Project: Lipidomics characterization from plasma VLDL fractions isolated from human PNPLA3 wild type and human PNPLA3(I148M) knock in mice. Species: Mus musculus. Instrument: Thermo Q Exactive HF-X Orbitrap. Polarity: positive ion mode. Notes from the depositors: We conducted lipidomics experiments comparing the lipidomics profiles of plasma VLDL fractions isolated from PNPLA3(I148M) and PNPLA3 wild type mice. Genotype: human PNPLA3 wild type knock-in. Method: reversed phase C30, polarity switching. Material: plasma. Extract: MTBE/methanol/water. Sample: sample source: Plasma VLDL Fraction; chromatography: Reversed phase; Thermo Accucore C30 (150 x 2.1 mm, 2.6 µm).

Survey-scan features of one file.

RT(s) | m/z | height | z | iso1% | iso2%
73 | 365.1918 | 4.8e5 | - | - | -
73 | 247.1540 | 4.5e5 | - | - | -
74 | 250.1777 | 6.2e5 | - | - | -
74 | 279.0932 | 5.9e5 | 1 | 28 | -
75 | 228.1958 | 1.3e6 | 1 | 14 | -
76 | 207.1703 | 1.2e6 | 1 | 12 | -
79 | 317.1358 | 1.4e6 | 1 | 16 | -
80 | 299.1827 | 1.2e6 | 1 | 14 | -
80 | 230.1903 | 7.1e5 | 1 | 14 | -
80 | 277.1428 | 4.8e5 | 1 | 17 | -
81 | 294.2274 | 5.5e5 | - | - | -
81 | 242.0348 | 5.4e5 | - | - | -
81 | 338.2534 | 5.1e5 | 1 | 14 | -
82 | 255.1564 | 5.6e5 | 1 | 15 | 15
83 | 249.2059 | 1.0e6 | 1 | 17 | -
83 | 271.1878 | 6.3e5 | 1 | 12 | -
83 | 266.2324 | 5.8e5 | 1 | 11 | -
84 | 244.2059 | 9.0e6 | 1 | 19 | 2
84 | 315.1220 | 7.6e5 | 1 | 19 | -
85 | 337.1044 | 6.0e6 | 1 | 19 | 2
86 | 332.1490 | 1.5e6 | 1 | 21 | -
88 | 288.2895 | 7.6e5 | 1 | 20 | -
89 | 272.2582 | 5.9e5 | 1 | 17 | -
94 | 230.2478 | 4.4e5 | 1 | 17 | -
98 | 403.3893 | 5.3e5 | 1 | 25 | -
99 | 306.2636 | 3.0e6 | 1 | 17 | 2
104 | 429.4050 | 5.5e5 | 1 | 27 | -
107 | 365.1358 | 6.7e6 | 1 | 23 | 3
107 | 360.1803 | 2.6e6 | 1 | 24 | 4
107 | 343.1538 | 1.9e6 | 1 | 23 | -
107 | 388.2116 | 1.2e6 | 1 | 29 | -
108 | 431.2174 | 4.5e5 | 1 | 24 | -
112 | 267.1718 | 5.5e6 | 1 | 14 | -
113 | 291.2315 | 6.8e5 | 1 | 23 | -
113 | 312.2295 | 5.7e5 | 1 | 22 | -
118 | 378.3210 | 4.9e5 | 1 | 25 | -
118 | 399.2504 | 4.9e5 | 1 | 22 | -
118 | 455.4205 | 4.6e5 | 1 | 30 | -
119 | 324.2166 | 4.8e5 | 1 | 22 | -
120 | 279.1589 | 3.6e6 | 1 | 19 | -
120 | 301.1408 | 9.5e5 | 1 | 19 | -
127 | 431.4207 | 8.8e6 | 1 | 28 | 4
129 | 355.9341 | 6.2e5 | - | - | -
130 | 387.3943 | 7.3e5 | - | - | -
137 | 457.4363 | 7.3e6 | 1 | 29 | 5
139 | 403.2326 | 5.4e5 | 1 | 21 | -
140 | 425.2144 | 5.8e5 | 1 | 25 | -
152 | 336.3106 | 5.6e5 | 1 | 22 | -
155 | 413.4100 | 7.5e5 | 1 | 28 | -
162 | 293.2472 | 5.3e5 | 1 | 26 | -
166 | 330.3364 | 7.2e5 | 1 | 26 | -
168 | 228.2322 | 4.4e5 | - | - | -
179 | 356.3521 | 6.0e5 | 1 | 22 | -
183 | 459.4520 | 7.1e6 | 1 | 30 | 5
183 | 353.9359 | 1.3e6 | - | - | -
189 | 415.4257 | 4.9e5 | 1 | 35 | -
201 | 464.3583 | 2.5e6 | 1 | 27 | 4
201 | 469.3136 | 4.6e5 | 1 | 25 | -
202 | 529.3996 | 2.7e7 | 1 | 28 | 5
202 | 528.3934 | 1.8e6 | - | - | -
204 | 284.2946 | 2.0e6 | - | - | -
210 | 487.3525 | 1.7e6 | 1 | 25 | 4
214 | 415.4257 | 4.6e5 | 1 | 33 | -
217 | 684.4450 | 4.4e5 | 1 | 34 | -
218 | 456.3680 | 4.7e5 | 1 | 27 | -
220 | 654.3322 | 7.2e5 | 1 | 39 | 10
230 | 636.4237 | 1.2e6 | - | - | -
248 | 358.3677 | 6.6e5 | 1 | 25 | -
255 | 312.3622 | 4.5e5 | 1 | 26 | -
291 | 354.3000 | 1.1e6 | 1 | 22 | -
336 | 382.4405 | 6.5e5 | - | - | -
366 | 628.1950 | 5.2e5 | 1 | 55 | 38
367 | 339.2868 | 4.8e5 | 1 | 20 | -
383 | 242.0347 | 7.0e5 | - | - | -
383 | 261.0658 | 6.1e5 | - | - | -
387 | 284.2946 | 2.9e6 | 1 | 21 | -
406 | 600.4683 | 6.0e5 | 1 | 38 | -
408 | 483.4086 | 4.8e5 | - | - | -
410 | 391.2840 | 3.5e6 | 1 | 28 | -
410 | 454.2927 | 5.2e5 | 1 | 36 | -
410 | 413.2660 | 2.1e6 | 1 | 27 | -
410 | 614.4841 | 1.1e6 | - | - | -
411 | 496.4208 | 7.9e5 | - | - | -
411 | 584.4735 | 7.7e5 | - | - | -
412 | 644.4946 | 5.0e5 | - | - | -
413 | 746.5625 | 4.5e5 | - | - | -
417 | 393.2976 | 9.3e5 | 1 | 24 | -
417 | 371.3154 | 5.0e5 | 1 | 25 | -
419 | 452.3945 | 7.2e5 | - | - | -
440 | 701.6195 | 1.7e7 | - | - | -
440 | 789.6832 | 1.1e6 | 1 | 55 | 17
440 | 699.6039 | 1.1e6 | 1 | 49 | -
440 | 745.6571 | 7.5e5 | - | - | -
440 | 746.6764 | 6.1e5 | 1 | 56 | -
440 | 683.6091 | 4.5e5 | 1 | 53 | -
442 | 702.6227 | 8.4e6 | 1 | 68 | 24
442 | 723.6013 | 7.6e6 | 1 | 49 | 12
442 | 719.6496 | 4.4e5 | 1 | 31 | -
443 | 681.6508 | 6.8e6 | 1 | 46 | 12
443 | 702.2139 | 7.0e5 | - | - | -
444 | 703.2147 | 5.3e5 | - | - | -
452 | 721.5854 | 7.8e5 | - | - | -
454 | 718.6465 | 8.4e5 | - | - | -
460 | 312.3258 | 8.5e5 | 1 | 21 | -
486 | 338.3414 | 1.6e6 | - | - | -
495 | 339.3450 | 4.9e5 | - | - | -
503 | 729.6505 | 5.6e5 | 1 | 56 | -
517 | 776.2327 | 5.1e5 | 1 | 73 | 62
518 | 360.3233 | 5.1e5 | - | - | -
580 | 466.5347 | 5.0e5 | 1 | 40 | -
610 | 393.3387 | 9.1e5 | - | - | -
620 | 657.5931 | 2.6e6 | 1 | 47 | 24
620 | 679.5751 | 1.6e6 | 1 | 49 | 12
620 | 637.6244 | 6.7e5 | 1 | 45 | -
620 | 745.6570 | 4.4e5 | - | - | -
630 | 801.5986 | 7.1e5 | 1 | 57 | 12
649 | 683.6090 | 6.2e5 | 1 | 57 | -
653 | 493.4729 | 7.5e5 | - | - | -
658 | 801.5986 | 8.5e5 | 1 | 39 | 13
677 | 494.5659 | 2.0e6 | 1 | 40 | -
714 | 255.1061 | 4.4e5 | - | - | -
725 | 730.6836 | 8.9e5 | 1 | 58 | -
733 | 707.6063 | 1.5e7 | 1 | 48 | 13
733 | 744.6715 | 6.8e5 | - | - | -
734 | 685.6245 | 2.8e7 | 1 | 47 | 23
734 | 806.5698 | 4.8e6 | 1 | 52 | 14
734 | 702.6513 | 4.4e6 | 1 | 40 | -
734 | 773.6881 | 3.3e6 | 1 | 57 | 17
734 | 667.6136 | 1.5e6 | 1 | 48 | -
734 | 703.5773 | 6.9e5 | 1 | 47 | -
735 | 665.6557 | 7.4e6 | 1 | 50 | 12
735 | 217.1046 | 1.1e6 | - | - | -
735 | 521.5045 | 8.5e5 | 1 | 52 | -
735 | 209.1006 | 5.9e5 | - | - | -
735 | 681.5790 | 5.5e5 | 1 | 41 | -
735 | 549.5363 | 4.7e5 | 1 | 46 | -
735 | 755.5564 | 4.5e5 | 1 | 53 | -
736 | 376.3953 | 8.1e6 | 1 | 32 | 5
736 | 253.0905 | 4.7e6 | 1 | 9 | -
736 | 832.5853 | 5.6e5 | 1 | 54 | -
737 | 268.1096 | 4.6e5 | - | - | -
738 | 760.6290 | 4.0e6 | 1 | 45 | 14
739 | 738.6473 | 9.0e7 | 1 | 45 | 11
739 | 240.1147 | 5.0e5 | - | - | -
739 | 753.7192 | 4.7e5 | 1 | 47 | -
739 | 251.1114 | 4.6e5 | - | - | -
739 | 737.6412 | 3.8e6 | - | - | -
739 | 790.6860 | 5.0e5 | - | - | -
739 | 709.6920 | 4.3e5 | - | - | -
740 | 745.6940 | 7.4e5 | 1 | 37 | -
740 | 369.3513 | 6.6e5 | - | - | -
740 | 725.6879 | 4.5e5 | - | - | -
741 | 570.5473 | 1.2e7 | 1 | 36 | 8
741 | 569.5410 | 8.0e5 | - | - | -
742 | 759.5877 | 1.6e7 | 1 | 42 | 12
742 | 723.6025 | 7.0e6 | 1 | 50 | 13
742 | 742.5610 | 3.1e6 | 1 | 46 | 11
742 | 729.6619 | 2.5e6 | 1 | 44 | 9
742 | 764.5433 | 1.6e6 | 1 | 43 | 11
742 | 758.5814 | 1.0e6 | - | - | -
742 | 745.6559 | 1.0e6 | 1 | 63 | 16
742 | 789.6824 | 7.7e5 | - | - | -
742 | 770.6896 | 6.4e5 | 1 | 46 | -
743 | 830.6245 | 9.5e5 | 1 | 37 | 14
743 | 743.6770 | 7.2e5 | - | - | -
743 | 859.7618 | 6.3e5 | 1 | 61 | -
746 | 610.1845 | 4.9e5 | 1 | 57 | 39
756 | 782.5700 | 4.1e6 | 1 | 49 | 14
761 | 808.5856 | 5.7e5 | 1 | 52 | -
770 | 758.5700 | 7.6e6 | 1 | 47 | 13
774 | 522.5975 | 6.2e6 | 1 | 41 | 9
774 | 784.5853 | 6.3e5 | 1 | 50 | -
778 | 680.4807 | 6.6e6 | 1 | 46 | 12
778 | 685.4360 | 2.8e6 | 1 | 44 | -
778 | 723.5123 | 1.4e6 | 1 | 52 | 18
778 | 726.4631 | 8.0e5 | 1 | 50 | -
778 | 748.5224 | 7.5e5 | - | - | -
779 | 663.4541 | 8.3e6 | 1 | 48 | 12
779 | 751.5180 | 3.5e6 | 1 | 48 | -
779 | 801.4950 | 5.5e5 | 1 | 59 | -
779 | 708.5130 | 4.6e5 | 1 | 63 | -
788 | 707.4911 | 7.8e5 | - | - | -
788 | 837.5918 | 4.3e5 | - | - | -
789 | 747.5228 | 1.0e6 | - | - | -
789 | 739.5731 | 5.0e5 | - | - | -
790 | 746.6605 | 6.6e5 | - | - | -
791 | 753.5495 | 1.3e6 | - | - | -
791 | 772.5856 | 6.0e5 | 2 | 74 | -
791 | 791.5688 | 4.6e5 | - | - | -
792 | 774.5900 | 7.9e5 | - | - | -
792 | 776.0975 | 7.8e5 | - | - | -
793 | 753.6138 | 2.9e8 | 1 | 45 | 11
793 | 775.5952 | 1.1e7 | 1 | 46 | 12
793 | 751.5994 | 6.7e5 | - | - | -
794 | 752.6080 | 1.9e7 | - | - | -
794 | 789.6830 | 1.4e6 | 1 | 53 | 16
794 | 745.6571 | 1.2e6 | - | - | -
794 | 764.6026 | 1.2e6 | 2 | 105 | -
794 | 843.5840 | 5.1e5 | 1 | 46 | -
794 | 753.6769 | 2.2e6 | - | - | -
